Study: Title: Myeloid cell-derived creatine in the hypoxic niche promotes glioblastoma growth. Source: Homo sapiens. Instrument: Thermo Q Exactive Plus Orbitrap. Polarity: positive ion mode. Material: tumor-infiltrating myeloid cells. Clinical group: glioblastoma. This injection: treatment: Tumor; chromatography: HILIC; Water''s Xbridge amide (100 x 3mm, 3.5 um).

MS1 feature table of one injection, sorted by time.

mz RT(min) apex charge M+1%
82.0417 15.55 2.2e4 - -
294.9291 15.55 1.9e4 - -
319.9779 15.55 1.7e4 - -
236.8992 15.58 2.4e4 - -
182.0813 15.58 1.4e4 - -
322.9153 15.61 3.0e4 - -
161.0920 15.61 2.1e4 - -
437.0426 15.61 1.8e4 - -
62.9819 15.61 1.7e4 - -
176.0918 15.61 1.4e4 - -
162.8995 15.61 1.4e4 - -
164.1281 15.61 1.3e4 - -
132.1072 15.65 2.4e4 - -
208.1331 15.65 1.9e4 - -
309.1655 15.65 1.9e4 - -
86.0712 15.65 1.9e4 - -
281.9389 15.65 1.8e4 - -
288.2541 15.65 1.4e4 - -
207.0809 15.68 5.1e4 - -
118.0762 15.68 1.7e4 - -
564.3580 15.68 1.7e4 - -
341.2180 15.68 1.7e4 - -
182.0775 15.68 1.7e4 - -
218.1750 15.68 1.3e4 - -
276.2169 15.68 1.3e4 - -
523.9975 15.71 3.1e4 - -
824.4110 15.71 2.5e4 3 116
328.1964 15.71 2.0e4 - -
112.0757 15.71 1.9e4 - -
94.0451 15.71 1.8e4 - -
186.0767 15.71 1.7e4 - -
705.0290 15.75 2.5e5 3 108
124.0237 15.75 7.7e4 - -
89.0708 15.75 3.6e4 - -
249.1346 15.75 1.5e4 - -
168.0518 15.78 2.8e4 - -
197.1283 15.78 1.9e4 - -
118.1226 15.78 1.8e4 - -
322.9650 15.78 1.5e4 - -
183.1240 15.81 1.7e4 - -
